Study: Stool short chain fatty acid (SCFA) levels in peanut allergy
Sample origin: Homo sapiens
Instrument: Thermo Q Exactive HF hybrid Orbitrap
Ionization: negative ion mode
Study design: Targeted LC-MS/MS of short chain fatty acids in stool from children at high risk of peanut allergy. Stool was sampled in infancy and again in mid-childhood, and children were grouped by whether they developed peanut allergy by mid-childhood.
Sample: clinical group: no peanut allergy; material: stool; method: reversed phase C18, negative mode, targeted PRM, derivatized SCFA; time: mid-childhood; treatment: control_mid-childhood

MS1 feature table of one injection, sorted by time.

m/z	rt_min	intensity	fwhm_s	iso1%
163.0504	5.85	2.0e4	3	-
252.0737	5.85	1.8e4	2	-
179.0930	5.85	1.6e4	12	-
265.0944	5.85	1.5e4	1	-
211.0387	5.85	1.5e4	11	-
293.9821	5.85	1.5e4	6	-
347.9549	5.85	1.4e4	7	-
307.8905	5.85	1.2e4	5	-
165.0185	5.85	1.1e4	5	-
185.9155	5.85	1.0e4	3	-
194.0088	5.85	5.3e4	2	-
331.9698	5.85	3.7e4	5	-
224.0865	5.85	1.7e4	6	-
263.0524	5.85	1.5e4	7	-
366.9886	5.85	1.2e4	6	-
165.9056	5.85	1.2e4	4	-
295.9643	5.86	4.8e4	7	-
311.0565	5.86	3.5e4	7	-
168.9886	5.86	2.7e4	61	-
286.0874	5.86	2.0e4	5	-
291.8837	5.86	1.6e4	32	-
224.9129	5.86	1.6e4	8	-
252.9162	5.86	1.5e4	33	-
208.9605	5.86	1.4e4	4	-
196.3429	5.86	1.1e4	5	-
295.0527	5.86	5.7e4	7	-
182.9208	5.86	4.2e4	1	-
170.9434	5.86	3.7e4	12	-
343.0064	5.86	3.2e4	6	-
450.0714	5.86	2.8e4	5	-
429.1205	5.86	2.2e4	5	-
256.0422	5.86	1.6e4	5	-
433.1331	5.86	1.3e4	3	-
153.9323	5.86	1.3e4	29	-
197.8114	5.86	1.2e4	3	-
186.9334	5.86	1.2e4	8	-
323.9377	5.87	6.2e4	6	-
303.9954	5.87	3.1e4	5	-
179.0647	5.87	2.7e4	6	-
338.0042	5.87	2.5e4	5	-
232.0460	5.87	2.3e4	5	-
294.9743	5.87	2.1e4	7	-
213.0705	5.87	2.0e4	7	-
187.8730	5.87	1.8e4	64	-
428.1173	5.87	1.7e4	5	-
292.0247	5.87	1.5e4	5	-
305.9936	5.87	1.5e4	7	-
211.8304	5.87	1.4e4	25	-
217.0574	5.87	1.3e4	5	-
282.0923	5.87	1.3e4	6	-
399.9573	5.87	1.2e4	6	-
250.8873	5.87	1.1e4	4	-
183.0959	5.87	6.3e4	7	-
243.0812	5.87	5.0e4	6	-
257.0526	5.87	4.6e4	7	-
193.0490	5.87	4.1e4	6	-
182.0880	5.87	3.0e4	6	-
246.8863	5.87	2.5e4	95	-
396.1675	5.87	1.6e4	4	-
153.0629	5.87	1.5e4	6	-
420.8412	5.87	1.3e4	1	-
216.9186	5.87	1.2e4	9	-
250.8840	5.87	1.2e4	2	-
328.9510	5.87	1.2e4	2	-
448.0708	5.87	1.1e4	2	-
388.8740	5.87	1.0e4	2	-
187.8881	5.87	1.0e4	8	-
159.0667	5.88	5.8e4	2	-
178.0250	5.88	4.0e4	8	-
212.9788	5.88	3.8e4	57	-
163.9073	5.88	3.4e4	20	-
392.1407	5.88	3.2e4	3	-
331.9325	5.88	1.8e4	27	-
372.9017	5.88	1.5e4	1	-
176.0821	5.88	1.4e4	11	-
166.9070	5.88	1.3e4	11	-
394.8910	5.88	1.3e4	5	-
198.9962	5.88	1.2e4	3	-
206.9323	5.88	1.0e4	2	-
154.0692	5.88	4.1e4	6	-
292.0342	5.88	2.1e4	4	-
207.0519	5.88	1.6e4	9	-
150.0187	5.88	1.5e4	5	-
302.8991	5.88	1.2e4	3	-
151.0391	5.88	1.1e4	2	-
202.9282	5.88	1.0e4	8	-
299.0011	5.88	5.4e4	7	-
295.0433	5.88	5.4e4	7	-
191.0192	5.88	4.7e4	176	-
431.1359	5.88	3.8e4	5	-
254.9170	5.88	2.1e4	105	-
184.9180	5.88	2.0e4	11	-
295.9822	5.88	1.7e4	2	-
229.1019	5.88	1.7e4	7	-
308.0500	5.88	1.6e4	3	-
166.9425	5.88	1.5e4	22	-
211.0547	5.88	1.5e4	13	-
253.9549	5.88	1.3e4	2	-
398.0818	5.89	3.8e4	4	-
262.0445	5.89	3.6e4	6	-
